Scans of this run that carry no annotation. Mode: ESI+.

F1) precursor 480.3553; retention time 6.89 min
> 50 %: 104.1118 184.0769 | 20–50 %: 86.1017 125.0043 181.0295 240.1024 293.2740 | 5–20 %: 105.1160 124.0803 149.1000 165.0960 166.0679 185.0808 278.2501 310.1484 356.1512 | ≤ 5 %: 131.0749 205.1274 241.1078 294.2792 337.2047 355.2181 448.2896

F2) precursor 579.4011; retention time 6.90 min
> 50 %: 141.0224 367.3386 385.3491 | 20–50 %: 241.1987 368.3415 | 5–20 %: 95.0907 109.1062 121.1052 123.1213 135.1212 137.1379 147.1214 149.1362 159.0327 161.1370 163.1523 175.1519 177.0436 179.1842 187.1515 189.1679 201.1684 203.1829 205.1632 205.1994 215.1820 255.2138 257.2304 259.2093 273.2230 283.2444 301.2542 311.2214 369.3536 386.3527 577.3610

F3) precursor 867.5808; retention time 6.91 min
> 50 %: 131.0741 795.5468 | 20–50 %: 132.0779 796.5490 | 5–20 %: 103.0805 117.0956 189.1177 277.2210

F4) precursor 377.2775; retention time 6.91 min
> 50 %: 123.0488 149.0638 151.0803 163.0800 | 20–50 %: 359.2595 | 5–20 %: 81.0720 83.0924 93.0755 107.0897 113.0049 121.1076 123.0863 124.0529 133.1059 135.1216 137.0638 145.1065 147.0859 147.1189 150.0702 152.0832 161.1379 177.0959 191.1100 205.1282 337.2080 355.2166 360.2633 375.2485

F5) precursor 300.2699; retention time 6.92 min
> 50 %: 81.0757 95.0905 109.1055 119.0905 133.1053 147.1207 | 20–50 %: 69.0754 83.0912 91.0594 93.0755 97.1070 105.0748 107.0907 121.1050 123.1212 135.1205 149.1375 161.1369 163.1521 175.1515 245.2289 | 5–20 %: 67.0609 79.0608 96.0933 97.0702 111.0863 111.1220 134.1101 137.0991 137.1382 139.1159 151.1157 179.1453 189.1679 193.1644 263.2396

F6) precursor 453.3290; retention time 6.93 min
> 50 %: 115.0409 137.0634 | 20–50 %: 361.2731 | 5–20 %: 85.0330 85.0706 93.0759 95.0900 107.0891 119.0881 123.0484 135.1204 139.0798 145.1080 147.1222 149.1000 149.1372 151.0813 151.1156 161.1375 163.0785 173.1360 175.1159 175.1527 177.0943 183.1235 185.1384 189.1646 205.1236 213.1697 285.1119 355.2216 363.2838 397.3062 415.3014 450.3688 451.2820

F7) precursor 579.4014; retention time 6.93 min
> 50 %: 141.0224 367.3379 385.3497 | 20–50 %: 241.1974 255.2146 368.3417 577.3600 | 5–20 %: 95.0905 109.1056 111.1215 121.1047 123.1217 135.1216 147.1207 149.1363 159.0334 161.1364 163.1520 175.1522 179.1833 187.1518 201.1661 203.1826 205.1614 205.1987 215.1834 227.1817 242.2015 256.2185 257.2286 259.2098 273.2231 283.2454 369.3503 386.3514 577.8613

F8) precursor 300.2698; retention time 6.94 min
> 50 %: 93.0754 95.0918 109.1068 133.1052 | 20–50 %: 79.0606 81.0759 83.0905 97.1061 105.0747 107.0906 119.0914 121.1051 123.1225 135.1213 147.1209 149.1361 161.1386 163.1507 | 5–20 %: 67.0613 69.0755 91.0598 97.0717 111.1209 122.1077 125.0989 134.1080 136.1263 137.1007 137.1365 145.1075 151.1171 175.1503 179.1469 189.1675 245.2289 263.2414

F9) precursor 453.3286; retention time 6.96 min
> 50 %: 115.0407 | 5–20 %: 107.0915 123.0470 137.0636 149.0165 149.1372 165.0949 198.1334 361.2721 362.2737 | ≤ 5 %: 81.0753 95.0906 109.1053 116.0441 119.0892 139.1166 145.1077 147.1233 149.0975 151.0799 161.1366 163.1130 167.0263 173.1368 177.0958 191.1106 203.1095 205.1247 339.2299 371.2161 377.2329

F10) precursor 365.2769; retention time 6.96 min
> 50 %: 123.0487 | 20–50 %: 363.2536 | 5–20 %: 95.0926 107.0912 163.0788 319.2652 347.2613 | ≤ 5 %: 83.0912 93.0727 111.0501 121.1049 124.0524 131.0907 135.1218 137.0626 145.1040 149.0658 161.1370 235.0959 348.2618

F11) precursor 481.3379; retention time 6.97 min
> 50 %: 317.2470 | 20–50 %: 104.1124 184.0772 187.0400 318.2491 | 5–20 %: 86.1023 119.0909 124.0819 125.0043 149.1002 165.0924 181.0330 224.0970 240.1020 293.2755 294.2774 479.3155 | ≤ 5 %: 83.0943 103.0458 109.1061 131.0901 177.0951 185.0829 188.0433 189.1302 231.1420 236.0791 278.2482 331.2318 433.2507 478.2707

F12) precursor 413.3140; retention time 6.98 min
> 50 %: 137.0642 177.0956 | 20–50 %: 163.0796 191.1108 | 5–20 %: 81.0739 93.0748 95.0894 105.0737 107.0911 109.0694 109.1057 119.0903 121.0694 121.1072 123.1216 132.1082 133.1041 135.1217 138.0675 147.1221 149.0987 151.0798 159.1213 161.1357 189.0935 217.1250 397.3152 | ≤ 5 %: 145.1061 149.0623 149.1370 153.1320 178.0976 189.1657 201.1678 203.1103 205.1266

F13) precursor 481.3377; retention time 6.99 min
> 50 %: 481.3305 | 5–20 %: 104.1123 184.0764 187.0418 224.0942 317.2477 | ≤ 5 %: 86.1006 95.0876 109.1069 121.1068 124.0797 125.0031 125.0897 131.0722 137.1398 147.1227 149.0997 157.1048 165.0941 171.1213 175.1136 180.0677 181.0285 187.1541 191.1114 205.1272 231.1423 236.0839 240.1012 279.2339 293.2777 299.2498 315.2304 318.2494 397.3516 479.3118

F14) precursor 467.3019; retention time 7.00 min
> 50 %: 467.2951 | 20–50 %: 149.1003 465.2972 | 5–20 %: 107.0919 133.1046 147.1221 155.0171 173.1364 175.1500 189.1316 292.3052 438.2816 447.2577 | ≤ 5 %: 98.9883 105.0740 130.0550 145.1030 150.1039 175.1210 188.0728 191.1091 192.1102 287.1521 289.1414

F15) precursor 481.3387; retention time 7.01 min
> 50 %: 149.0999 184.0779 224.0956 | 20–50 %: 104.1124 165.0956 187.0402 317.2495 | 5–20 %: 95.0900 109.1069 119.0909 124.0792 125.0064 149.1380 159.1188 161.1375 180.0716 189.1314 191.1139 205.0482 225.1003 231.1404 240.0998 280.1555 292.1545 293.2719 294.2784 315.2265 318.2539 409.2673 463.3221 479.2838 479.3163

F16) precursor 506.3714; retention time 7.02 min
> 50 %: 104.1120 184.0778 | 20–50 %: 125.0047 181.0303 240.1039 | 5–20 %: 86.1021 107.0900 131.0759 166.0657 185.0804 | ≤ 5 %: 98.9887 103.0815 105.1169 123.1204 133.1064 141.0255 147.1174 149.1018 149.1388 175.1482 241.1059 339.2904 503.3308 504.2707 504.3402

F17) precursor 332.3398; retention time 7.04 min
> 50 %: 91.0596 240.2715 | 5–20 %: 92.0635 241.2744

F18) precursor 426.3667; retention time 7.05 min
> 50 %: 85.0337 | 20–50 %: 144.1065 149.1004 | 5–20 %: 95.0911 107.0893 109.1059 119.0913 120.0862 121.1061 145.1062 147.1215 149.1357 151.0793 159.1216 161.1373 163.1528 165.0944 175.1545 189.1304 190.1362 191.1094 199.1553 247.2452 255.2148 265.2581 277.2164 337.2055 367.2870 371.2975 | ≤ 5 %: 97.1064 105.0759 126.1039 131.0912 157.0533 173.1366 177.1689

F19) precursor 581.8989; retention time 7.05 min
> 50 %: 131.0748 548.3561 | 20–50 %: 103.0814 117.0965 456.3375 548.8566 | 5–20 %: 81.0757 132.0780 133.0933 135.1215 141.0243 161.1365 175.1394 189.1160 201.1015 223.1313 230.1201 247.1581 259.1428 279.2342 288.1615 309.2063 367.3386 377.2181 425.3217 441.3167 457.3404 549.3609 579.3621 579.4240 | ≤ 5 %: 147.1192 319.1800 327.1816

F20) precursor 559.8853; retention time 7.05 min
> 50 %: 131.0747 526.3439 | 20–50 %: 526.8453 | 5–20 %: 81.0371 103.0800 117.0940 132.0778 133.0919 175.1378 189.1165 201.0973 230.1196 259.1400 327.1768 526.2821 527.3473 | ≤ 5 %: 89.0632 95.0900 108.0919 109.1053 149.1334 176.1447 195.1261 288.1617 403.2420 491.3020 497.3235 557.3333 558.3100

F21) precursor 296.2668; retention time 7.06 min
> 50 %: 278.2513 | 20–50 %: 110.0651 | 5–20 %: 250.2566 279.2545

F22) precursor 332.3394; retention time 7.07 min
> 50 %: 91.0599 240.2713 | 5–20 %: 92.0637 241.2741

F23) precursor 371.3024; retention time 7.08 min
> 50 %: 95.0913 105.0756 107.0901 109.1050 121.1063 133.1060 135.1219 147.1204 149.1369 159.1206 161.1365 187.1510 201.1652 203.1813 211.1537 215.1832 | 20–50 %: 79.0616 93.0748 115.0802 119.0894 123.1214 131.0906 145.1051 163.1505 173.1374 175.1148 175.1512 225.1704 229.1607 235.1714 243.2146 261.1910 275.2028 289.2192 321.2629 339.2697

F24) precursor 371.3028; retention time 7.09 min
> 50 %: 95.0893 107.0903 109.1049 119.0897 121.1063 133.1048 135.1220 147.1206 149.1362 161.1357 201.1700 215.1828 261.1913 | 20–50 %: 81.0759 93.0754 105.0750 115.0796 131.0907 135.0850 145.1059 159.1210 163.1523 175.1505 181.1203 185.1384 187.1544 189.1684 203.1828 209.1601 211.1510 229.1624 229.1968 235.1714 243.2151 249.1842 339.2707

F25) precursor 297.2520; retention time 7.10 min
> 50 %: 278.2509 | 20–50 %: 110.0647 279.2537 | 5–20 %: 81.0762 95.0912 96.0487 105.0749 109.1058 119.0903 121.1057 135.1221 147.1209 151.1157 165.1323 250.2561 | ≤ 5 %: 71.0912 79.0611 81.0409 91.0598 93.0757 99.0856 107.0889 109.0576 123.1219 124.0807 127.1184 131.0894 133.1058 145.1044 161.1364 167.1466 251.2595 261.2278

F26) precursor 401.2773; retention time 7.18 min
> 50 %: 151.0797 | 20–50 %: 191.1105 | 5–20 %: 135.1212 137.0645 152.0844 177.0942 205.1253 | ≤ 5 %: 107.0908 109.1064 123.0847 149.1361 189.0971 192.1135 195.1421

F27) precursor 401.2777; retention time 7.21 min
> 50 %: 151.0795 | 20–50 %: 191.1104 | 5–20 %: 135.1203 152.0831 177.0940 192.1142 205.1256 | ≤ 5 %: 119.0900 121.1055 123.0863 149.1379 161.1378 176.0878 203.1085

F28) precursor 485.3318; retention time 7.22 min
> 50 %: 149.1011 341.3089 447.2571 483.3063 483.3435 | 20–50 %: 117.0595 117.0949 119.0907 123.1207 255.1647 342.3123 389.2141 482.2941 482.3250 | 5–20 %: 87.0501 109.1049 135.1227 147.1197 175.0987 175.1362 192.1125 277.2155 331.1786 390.2159

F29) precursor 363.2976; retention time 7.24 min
> 50 %: 123.0483 | 20–50 %: 137.0648 149.0636 163.0806 | 5–20 %: 83.0908 124.0512 | ≤ 5 %: 95.0893 104.9888 133.1063 138.0682 165.0974 177.0960

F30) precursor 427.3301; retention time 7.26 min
> 50 %: 151.0797 | 20–50 %: 191.1107 | 5–20 %: 135.0842 135.1213 149.1008 152.0826 175.1159 189.1313 205.1260 | ≤ 5 %: 95.0911 109.1064 121.1052 123.1218 147.1209 149.1366 161.1015 165.0956 177.0953 192.1139 203.1837 339.2217 357.2335

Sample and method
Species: Mus musculus
Mass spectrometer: impact
This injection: treatment: uninfected control; time: day 24 post-infection; health: healthy; material: feces; method: LC-MS C18 positive ESI, maXis Impact; extract: 50% methanol; latitude and longitude as deposited: 32.84 N, 117.26 W; infection phase: post
